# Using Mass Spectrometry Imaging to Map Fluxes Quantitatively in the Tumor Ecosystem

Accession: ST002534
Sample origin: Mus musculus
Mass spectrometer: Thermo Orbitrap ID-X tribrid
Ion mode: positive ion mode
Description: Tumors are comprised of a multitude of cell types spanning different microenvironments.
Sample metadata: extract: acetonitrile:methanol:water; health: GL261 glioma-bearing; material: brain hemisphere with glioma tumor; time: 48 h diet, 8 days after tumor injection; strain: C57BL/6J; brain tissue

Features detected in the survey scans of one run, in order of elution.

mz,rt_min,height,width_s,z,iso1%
638.173,7.56,9.8e3,8,-,-
121.086,7.56,9.5e3,25,-,-
142.948,7.56,8.8e3,15,-,-
409.178,7.56,8.2e3,13,-,-
637.170,7.56,7.0e3,8,-,-
111.055,7.56,5.2e3,23,-,-
164.930,7.56,5.2e3,10,-,-
72.081,7.56,4.2e3,19,-,-
245.057,7.59,1.5e4,12,-,-
402.155,7.59,1.3e4,15,-,-
103.075,7.59,7.9e3,23,-,-
224.022,7.59,6.8e3,8,-,-
636.166,7.59,5.6e3,8,-,-
280.060,7.59,5.5e3,12,-,-
221.012,7.59,5.2e3,8,-,-
225.070,7.59,3.8e3,10,-,-
80.024,7.59,3.6e3,10,-,-
171.096,7.59,3.3e3,38,-,-
278.994,7.62,4.0e4,12,-,-
144.102,7.62,3.6e4,10,-,-
224.078,7.62,3.3e4,13,-,-
226.085,7.62,3.3e4,12,1,18
245.027,7.62,2.0e4,12,-,-
279.998,7.62,1.5e4,12,-,-
282.004,7.62,1.4e4,12,-,-
280.990,7.62,1.3e4,13,-,-
152.056,7.62,1.3e4,8,-,-
88.022,7.62,1.1e4,12,-,-
134.027,7.62,1.0e4,12,-,-
123.964,7.62,1.0e4,48,-,-
311.074,7.62,9.3e3,10,-,-
281.993,7.62,6.9e3,10,-,-
281.001,7.62,6.7e3,8,-,-
84.081,7.62,6.5e3,15,-,-
246.060,7.62,6.5e3,10,-,-
88.076,7.62,6.5e3,17,-,-
284.000,7.62,5.9e3,8,-,-
240.142,7.62,5.2e3,57,-,-
405.009,7.65,6.0e4,10,1,14
412.033,7.65,5.2e4,10,-,-
413.036,7.65,5.2e4,10,-,-
411.030,7.65,5.0e4,10,-,-
410.026,7.65,4.1e4,10,-,-
590.109,7.65,3.4e4,10,1,32
596.129,7.65,3.3e4,10,-,-
595.126,7.65,2.7e4,10,-,-
597.133,7.65,2.6e4,10,-,-
80.049,7.65,2.5e4,49,-,-
414.040,7.65,2.4e4,10,-,-
409.023,7.65,2.4e4,10,-,-
598.136,7.65,2.4e4,10,1,50
276.155,7.65,2.4e4,12,1,28
594.123,7.65,2.3e4,10,-,-
225.081,7.65,2.2e4,13,-,-
408.019,7.65,1.7e4,12,-,-
593.119,7.65,1.6e4,10,-,-
601.085,7.65,1.4e4,10,1,49
592.116,7.65,1.0e4,10,-,-
595.065,7.65,1.0e4,8,-,-
599.078,7.65,9.5e3,8,-,-
428.056,7.65,8.4e3,10,-,-
600.081,7.65,7.5e3,10,-,-
589.106,7.65,7.4e3,8,-,-
429.059,7.65,7.1e3,15,-,-
573.082,7.65,6.0e3,10,-,-
203.139,7.65,5.8e3,57,-,-
170.117,7.65,5.4e3,133,-,-
430.063,7.65,5.3e3,19,-,-
149.023,7.65,5.0e3,28,-,-
126.066,7.65,4.0e3,36,-,-
100.112,7.65,3.0e3,71,-,-
132.102,7.68,9.9e3,28,-,-
134.063,7.68,8.9e3,13,-,-
74.096,7.68,8.3e3,15,-,-
296.147,7.68,8.2e3,8,-,-
89.115,7.68,6.1e3,44,-,-
578.099,7.68,5.5e3,8,-,-
422.036,7.68,5.4e3,21,-,-
126.091,7.68,3.6e3,32,-,-
113.034,7.68,3.2e3,19,-,-
124.039,7.68,3.0e3,17,-,-
147.113,7.68,2.9e3,13,-,-
367.075,7.72,8.4e4,11,-,-
373.095,7.72,3.9e4,11,1,29
294.140,7.72,2.5e4,10,-,-
295.143,7.72,2.2e4,12,-,-
293.137,7.72,1.8e4,10,-,-
291.130,7.72,1.4e4,10,-,-
103.131,7.72,1.3e4,17,-,-
198.027,7.72,1.1e4,8,-,-
292.133,7.72,1.1e4,12,-,-
106.086,7.72,8.0e3,21,-,-
132.057,7.72,7.8e3,19,-,-
150.128,7.72,3.4e3,21,-,-
147.984,7.72,3.3e3,29,-,-
212.092,7.75,7.2e4,8,-,-
102.127,7.75,6.5e4,42,-,-
386.047,7.75,4.7e4,11,1,12
391.064,7.75,3.3e4,11,-,-
155.067,7.75,1.7e4,11,-,-
